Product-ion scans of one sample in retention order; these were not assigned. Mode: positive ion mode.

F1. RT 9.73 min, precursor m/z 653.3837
Product m/z, height
95.085, 0.106
97.061, 0.063
99.044, 0.053
123.041, 0.121
123.079, 0.091
126.027, 0.042
127.077, 0.042
137.060, 0.085
165.090, 0.073
179.069, 0.045
181.086, 0.067
195.100, 0.058
197.082, 0.054
199.055, 0.059
203.103, 0.058
213.045, 0.048
225.232, 0.042
227.129, 0.058
294.180, 0.043
307.151, 0.092
341.160, 0.086
369.185, 0.049
387.202, 0.053
393.188, 0.053
403.189, 0.045
650.657, 0.046
651.341, 0.050
653.390, 1.000

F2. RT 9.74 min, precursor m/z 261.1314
Product m/z, height
91.052, 0.120
97.061, 0.040
113.056, 0.063
115.071, 0.048
116.973, 0.053
119.088, 0.048
123.078, 0.038
131.009, 0.051
137.094, 0.063
139.070, 0.040
141.087, 0.040
149.093, 0.042
162.107, 0.061
165.121, 0.046
167.010, 0.029
176.995, 0.061
183.103, 0.087
185.082, 0.040
189.165, 0.040
195.007, 0.039
198.007, 0.035
201.115, 0.048
203.145, 0.035
204.141, 0.033
219.164, 0.046
239.961, 0.038
251.913, 0.068
261.132, 1.000

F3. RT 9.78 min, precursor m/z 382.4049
Product m/z, height
81.069, 0.051
98.034, 0.032
109.103, 0.039
111.043, 0.051
111.081, 0.041
113.061, 0.035
115.055, 0.029
123.041, 0.076
123.079, 0.065
123.118, 0.038
133.103, 0.067
137.058, 0.030
169.092, 0.039
179.104, 0.041
181.120, 0.040
195.107, 0.035
199.154, 0.030
237.110, 0.044
247.136, 0.042
255.118, 0.051
263.138, 0.037
297.258, 0.032
309.125, 0.030
321.158, 0.037
338.335, 0.031
340.395, 0.031
363.324, 0.035
382.405, 1.000

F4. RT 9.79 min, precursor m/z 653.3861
Product m/z, height
111.120, 0.088
121.061, 0.042
123.042, 0.088
123.080, 0.093
137.094, 0.058
153.165, 0.046
179.108, 0.044
180.072, 0.043
181.088, 0.044
193.085, 0.046
193.122, 0.048
205.084, 0.053
207.098, 0.044
214.090, 0.056
223.094, 0.047
237.110, 0.049
239.092, 0.055
251.167, 0.046
287.150, 0.043
323.158, 0.044
329.155, 0.062
365.246, 0.045
369.222, 0.048
419.190, 0.090
436.200, 0.044
651.333, 0.067
651.474, 0.046
653.384, 1.000

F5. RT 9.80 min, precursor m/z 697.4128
Product m/z, height
97.064, 0.046
99.043, 0.063
105.001, 0.077
111.007, 0.060
111.080, 0.061
111.113, 0.067
113.059, 0.062
115.077, 0.071
124.045, 0.047
133.099, 0.064
141.094, 0.051
151.074, 0.056
177.980, 0.048
199.055, 0.056
209.078, 0.120
211.131, 0.049
227.095, 0.051
253.090, 0.048
271.113, 0.065
311.296, 0.086
315.135, 0.047
369.154, 0.048
385.187, 0.054
404.204, 0.059
421.216, 0.055
429.305, 0.059
437.192, 0.062
697.416, 1.000

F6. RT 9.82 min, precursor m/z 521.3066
Product m/z, height
95.012, 0.091
95.048, 0.087
95.085, 0.114
97.062, 0.123
99.046, 0.093
100.111, 0.118
101.059, 0.116
109.066, 0.172
109.099, 0.105
111.081, 0.147
113.061, 0.158
115.074, 0.091
123.040, 0.129
123.116, 0.152
137.094, 0.140
141.090, 0.194
149.131, 0.080
152.077, 0.120
165.092, 0.113
197.079, 0.167
203.094, 0.107
211.092, 0.080
221.114, 0.107
225.101, 0.089
235.129, 0.091
265.039, 0.102
415.042, 0.091
521.309, 1.000

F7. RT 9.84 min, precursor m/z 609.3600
Product m/z, height
81.070, 0.049
95.047, 0.072
95.086, 0.055
97.066, 0.059
99.042, 0.065
101.058, 0.067
102.068, 0.049
113.095, 0.054
123.083, 0.059
123.118, 0.079
138.062, 0.065
139.110, 0.048
151.150, 0.064
158.046, 0.052
165.091, 0.062
171.072, 0.048
179.070, 0.057
179.105, 0.068
201.114, 0.047
239.085, 0.058
243.080, 0.066
253.138, 0.078
281.140, 0.048
291.119, 0.078
309.163, 0.064
323.151, 0.079
324.322, 0.062
609.358, 1.000

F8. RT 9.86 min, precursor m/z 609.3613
Product m/z, height
81.069, 0.059
88.075, 0.038
97.065, 0.111
100.113, 0.033
109.099, 0.034
123.042, 0.103
123.080, 0.072
123.115, 0.038
137.056, 0.036
147.085, 0.034
149.134, 0.036
159.083, 0.041
165.096, 0.036
170.054, 0.037
172.001, 0.038
195.100, 0.034
197.075, 0.055
221.119, 0.036
250.154, 0.035
272.158, 0.048
287.105, 0.037
312.340, 0.034
329.153, 0.042
590.553, 0.035
606.691, 0.044
607.294, 0.112
607.387, 0.038
609.361, 1.000

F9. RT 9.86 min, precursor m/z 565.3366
Product m/z, height
81.069, 0.060
95.087, 0.050
98.036, 0.063
101.059, 0.067
109.063, 0.091
111.118, 0.061
123.078, 0.066
131.002, 0.051
174.989, 0.104
191.177, 0.070
199.000, 0.054
237.111, 0.103
281.299, 0.225
282.279, 0.898
283.279, 0.175
297.128, 0.058
299.306, 0.282
300.306, 0.087
309.325, 0.108
310.311, 1.000
311.314, 0.269
327.344, 0.167
328.340, 0.092
562.512, 0.053
562.596, 0.244
563.286, 0.101
563.597, 0.118
565.338, 0.935

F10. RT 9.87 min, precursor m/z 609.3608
Product m/z, height
91.053, 0.047
95.086, 0.070
97.066, 0.063
99.081, 0.096
115.075, 0.050
123.041, 0.111
123.086, 0.062
124.122, 0.058
138.067, 0.071
160.009, 0.057
161.138, 0.054
168.992, 0.081
175.124, 0.048
179.066, 0.084
181.127, 0.097
189.975, 0.050
209.077, 0.060
237.112, 0.060
255.124, 0.074
265.121, 0.053
271.152, 0.060
297.130, 0.053
357.168, 0.048
364.292, 0.049
403.209, 0.050
607.288, 0.047
607.315, 0.052
609.363, 1.000

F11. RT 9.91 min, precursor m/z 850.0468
Product m/z, height
97.062, 0.030
99.045, 0.049
115.074, 0.049
123.047, 0.053
123.081, 0.093
139.071, 0.029
194.090, 0.059
212.912, 0.045
227.924, 0.038
228.917, 0.043
245.933, 0.037
246.925, 0.034
250.030, 0.037
256.967, 0.037
267.116, 0.039
299.933, 0.039
319.937, 0.036
419.198, 0.033
472.225, 0.029
535.237, 0.031
543.961, 0.038
563.965, 0.036
675.989, 0.048
808.004, 1.000
809.000, 0.181
846.401, 0.041
847.459, 0.033
850.049, 0.155

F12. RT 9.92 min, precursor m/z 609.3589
Product m/z, height
95.081, 0.050
97.066, 0.076
99.046, 0.114
99.083, 0.057
102.073, 0.042
109.105, 0.046
111.083, 0.089
123.041, 0.054
123.085, 0.051
124.048, 0.072
129.993, 0.041
137.057, 0.064
141.091, 0.059
152.080, 0.051
179.066, 0.042
181.082, 0.047
191.180, 0.060
195.097, 0.067
221.076, 0.042
266.997, 0.042
345.144, 0.044
353.161, 0.062
359.215, 0.041
403.198, 0.048
499.285, 0.045
606.402, 0.043
607.297, 0.094
609.360, 1.000

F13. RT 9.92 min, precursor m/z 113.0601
Product m/z, height
79.997, 0.159
81.996, 0.110
84.944, 0.150
89.002, 1.000
89.999, 0.137
92.005, 0.322
94.000, 0.172
98.005, 0.410
99.007, 0.516
99.042, 0.075
100.005, 0.220
101.010, 0.119
107.009, 0.194
109.009, 0.176
110.017, 0.128

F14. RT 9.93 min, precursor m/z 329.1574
Product m/z, height
81.070, 0.128
95.085, 0.230
98.033, 0.161
99.080, 0.191
101.060, 0.125
113.061, 0.286
123.042, 0.230
123.082, 0.280
125.020, 0.138
137.057, 0.181
141.086, 0.164
155.057, 0.125
155.111, 0.257
165.091, 0.128
175.158, 0.151
183.064, 0.141
191.070, 0.138
197.079, 0.191
197.152, 0.158
204.149, 0.125
207.132, 0.227
217.888, 0.247
230.893, 0.141
245.879, 0.188
251.172, 0.174
255.118, 0.335
263.880, 0.151
329.154, 1.000

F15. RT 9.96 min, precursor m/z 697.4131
Product m/z, height
96.089, 0.085
105.000, 0.104
109.103, 0.126
111.040, 0.083
111.079, 0.101
123.042, 0.102
149.023, 0.080
158.998, 0.078
159.126, 0.106
177.092, 0.078
179.109, 0.088
181.123, 0.170
223.101, 0.101
227.128, 0.080
251.168, 0.085
269.132, 0.085
271.116, 0.099
293.142, 0.078
295.321, 0.080
328.863, 0.092
329.719, 0.087
357.146, 0.106
365.352, 0.081
367.209, 0.080
447.216, 0.085
651.417, 0.180
695.349, 0.154
697.415, 1.000

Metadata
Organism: Eggerthella sinensis
Instrument: maXis
Preparation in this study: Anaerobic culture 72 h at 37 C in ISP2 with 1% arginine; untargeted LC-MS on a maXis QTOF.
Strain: DSM16107
Medium: ISP2 with 1% arginine
Method: maXis
Setting: anaerobic, 37 C
Time: 72 h
Dataset: UCSF E lenta cultures of 30 isolates
